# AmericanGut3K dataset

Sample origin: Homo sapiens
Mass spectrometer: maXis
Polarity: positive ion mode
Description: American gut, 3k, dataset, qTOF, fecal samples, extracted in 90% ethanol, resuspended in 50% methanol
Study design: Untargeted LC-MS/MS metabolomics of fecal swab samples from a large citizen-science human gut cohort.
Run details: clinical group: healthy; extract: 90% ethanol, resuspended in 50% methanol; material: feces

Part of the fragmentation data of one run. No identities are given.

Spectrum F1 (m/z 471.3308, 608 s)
81.070 (4)
87.044 (4)
175.109 (4)
184.209 (4)
244.086 (4)
269.144 (4)
354.161 (5)
371.235 (4)
430.406 (5)
468.297 (3)
468.351 (4)
468.390 (7)
468.499 (5)
469.237 (5)
469.311 (3)
469.347 (4)
471.329 (100)

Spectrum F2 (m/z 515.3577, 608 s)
84.042 (6)
98.984 (6)
128.066 (6)
145.041 (8)
147.038 (5)
184.072 (5)
189.159 (7)
195.125 (5)
219.205 (6)
255.207 (6)
283.263 (5)
316.206 (8)
326.285 (4)
429.721 (8)
509.283 (5)
512.450 (4)
513.360 (10)
515.355 (100)

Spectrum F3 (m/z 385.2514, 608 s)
147.117 (22)
149.137 (27)
165.157 (18)
175.148 (22)
207.213 (20)
219.212 (28)
289.282 (26)
296.190 (21)
338.335 (18)
341.200 (34)
381.152 (13)
383.279 (100)
383.377 (26)

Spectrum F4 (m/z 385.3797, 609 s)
89.062 (84)
111.117 (46)
122.106 (43)
123.120 (37)
163.149 (48)
274.744 (82)
275.266 (43)
338.342 (29)
339.353 (32)
341.149 (41)
341.183 (43)
341.213 (50)
342.185 (36)
383.235 (36)
383.270 (100)

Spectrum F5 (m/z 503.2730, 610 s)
89.056 (7)
240.144 (5)
253.194 (7)
308.068 (6)
342.182 (4)
357.180 (4)
387.246 (5)
399.229 (5)
442.397 (6)
443.301 (6)
443.405 (4)
445.349 (5)
457.275 (14)
458.291 (4)
500.528 (11)
501.351 (10)
501.382 (12)
501.435 (4)
501.522 (6)
503.279 (100)

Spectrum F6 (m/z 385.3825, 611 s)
95.081 (13)
109.103 (26)
111.111 (11)
121.102 (12)
123.117 (11)
125.129 (13)
137.134 (11)
139.146 (15)
147.114 (9)
152.146 (11)
177.160 (13)
189.171 (20)
243.119 (11)
288.270 (14)
329.337 (15)
341.189 (56)
383.275 (100)
383.341 (16)
383.393 (10)

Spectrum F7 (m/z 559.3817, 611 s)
87.042 (6)
89.057 (6)
177.118 (8)
227.036 (7)
239.130 (8)
260.241 (5)
291.217 (8)
356.271 (5)
383.297 (5)
391.425 (12)
399.243 (5)
423.232 (10)
443.352 (6)
457.284 (6)
458.293 (4)
465.380 (6)
496.453 (5)
511.402 (6)
515.325 (23)
535.025 (6)
556.354 (5)
557.368 (16)
557.420 (5)
559.385 (100)

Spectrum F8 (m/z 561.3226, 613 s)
82.072 (5)
93.071 (4)
124.086 (5)
133.023 (3)
184.172 (4)
211.095 (5)
253.180 (6)
282.280 (4)
284.289 (4)
299.257 (6)
310.307 (4)
324.109 (5)
354.381 (6)
377.957 (4)
457.271 (8)
463.226 (3)
469.316 (8)
515.297 (6)
516.310 (5)
548.543 (3)
558.358 (4)
558.455 (10)
559.252 (7)
559.289 (5)
559.376 (100)
559.470 (6)
559.522 (13)
561.326 (70)

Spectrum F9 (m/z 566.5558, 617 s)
81.070 (8)
83.087 (7)
97.061 (9)
139.108 (11)
143.111 (10)
145.102 (8)
147.114 (9)
151.117 (8)
169.124 (13)
185.113 (10)
213.180 (12)
242.268 (8)
246.226 (9)
262.168 (8)
266.282 (20)
269.190 (12)
282.275 (18)
282.857 (9)
284.299 (17)
285.301 (20)
302.301 (15)
310.298 (9)
310.319 (8)
435.131 (7)
441.013 (8)
507.327 (9)
547.586 (11)
548.539 (78)
549.545 (45)
550.547 (15)
562.515 (7)
563.348 (19)
563.383 (27)
564.352 (12)
564.400 (8)
566.549 (100)

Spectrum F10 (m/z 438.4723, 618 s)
93.065 (7)
98.986 (100)
116.993 (11)
130.065 (12)
173.018 (29)
173.136 (14)
237.107 (9)
242.245 (9)
253.191 (7)
258.233 (8)
267.165 (10)
268.171 (11)
436.190 (10)
436.449 (8)

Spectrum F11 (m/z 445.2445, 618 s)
125.021 (7)
140.080 (4)
205.119 (5)
214.041 (5)
219.125 (5)
341.187 (6)
369.305 (7)
399.206 (6)
399.237 (14)
425.373 (4)
440.663 (4)
442.401 (9)
442.996 (5)
443.298 (38)
443.333 (26)
443.450 (5)
445.242 (100)

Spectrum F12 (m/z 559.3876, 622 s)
95.085 (8)
111.116 (4)
145.096 (4)
222.903 (3)
242.278 (4)
281.048 (4)
329.209 (6)
341.119 (6)
341.252 (4)
355.201 (7)
415.230 (5)
457.278 (4)
476.353 (7)
493.100 (6)
515.322 (10)
516.308 (3)
537.994 (5)
556.407 (6)
556.463 (4)
557.363 (12)
559.381 (100)

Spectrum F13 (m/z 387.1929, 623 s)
181.031 (6)
212.244 (6)
241.102 (7)
302.044 (5)
326.340 (4)
341.189 (21)
343.196 (5)
371.249 (6)
385.254 (40)
385.288 (20)
387.198 (100)

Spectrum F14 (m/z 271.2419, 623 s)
109.101 (10)
123.114 (15)
142.075 (9)
150.104 (9)
161.132 (11)
173.136 (23)
175.147 (10)
187.146 (13)
201.162 (25)
254.245 (12)
271.239 (100)

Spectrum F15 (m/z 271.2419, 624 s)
81.074 (14)
95.084 (24)
119.085 (28)
147.117 (17)
158.108 (17)
161.137 (12)
201.163 (9)
215.175 (12)
229.191 (20)
234.888 (25)
271.245 (100)

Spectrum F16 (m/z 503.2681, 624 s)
229.192 (29)
276.014 (24)
286.842 (21)
307.309 (20)
309.278 (30)
311.305 (25)
322.191 (19)
341.195 (23)
399.231 (21)
400.246 (15)
442.417 (21)
457.274 (51)
458.232 (19)
475.286 (19)
500.368 (20)
500.447 (20)
501.371 (100)

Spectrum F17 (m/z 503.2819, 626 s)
148.121 (4)
235.101 (4)
250.241 (4)
275.107 (3)
286.845 (3)
299.250 (3)
341.181 (4)
387.249 (3)
399.248 (5)
400.236 (4)
437.205 (6)
457.270 (19)
486.405 (3)
500.078 (3)
500.324 (3)
500.732 (3)
500.987 (3)
501.340 (18)
501.380 (13)
501.463 (3)
501.523 (3)
503.286 (100)

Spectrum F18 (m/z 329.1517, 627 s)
167.138 (6)
168.094 (6)
184.002 (6)
202.965 (6)
231.954 (7)
245.150 (10)
263.872 (9)
279.242 (14)
327.224 (13)
329.155 (100)

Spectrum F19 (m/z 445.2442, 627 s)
97.104 (20)
174.024 (17)
220.132 (18)
221.080 (22)
226.118 (16)
239.091 (20)
248.244 (13)
314.173 (19)
327.266 (25)
341.201 (19)
353.680 (18)
399.234 (88)
400.242 (24)
442.362 (46)
442.455 (24)
443.202 (13)
443.286 (42)
443.329 (100)
443.380 (20)

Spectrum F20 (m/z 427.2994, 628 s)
165.090 (14)
176.981 (5)
181.158 (7)
242.062 (5)
282.296 (10)
381.287 (7)
385.174 (6)
387.004 (6)
427.300 (100)

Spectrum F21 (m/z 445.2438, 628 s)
165.098 (7)
176.073 (5)
202.168 (10)
209.016 (5)
258.105 (8)
342.168 (6)
353.232 (5)
394.005 (9)
399.238 (22)
400.232 (4)
443.083 (6)
443.336 (41)
445.242 (100)

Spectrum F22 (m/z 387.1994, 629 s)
162.021 (6)
232.213 (8)
295.182 (6)
339.249 (6)
339.330 (5)
341.198 (5)
381.899 (7)
385.222 (8)
385.259 (19)
387.199 (100)

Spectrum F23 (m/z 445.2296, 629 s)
150.027 (15)
176.071 (18)
183.107 (18)
289.279 (18)
359.220 (12)
399.233 (96)
437.984 (11)
442.359 (13)
443.221 (11)
443.294 (68)
443.331 (100)
443.374 (28)
443.408 (15)

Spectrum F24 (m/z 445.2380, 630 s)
123.040 (6)
134.023 (6)
176.074 (13)
225.036 (9)
390.706 (7)
399.238 (17)
442.440 (6)
443.136 (7)
443.262 (11)
443.325 (33)
443.376 (5)
445.239 (100)
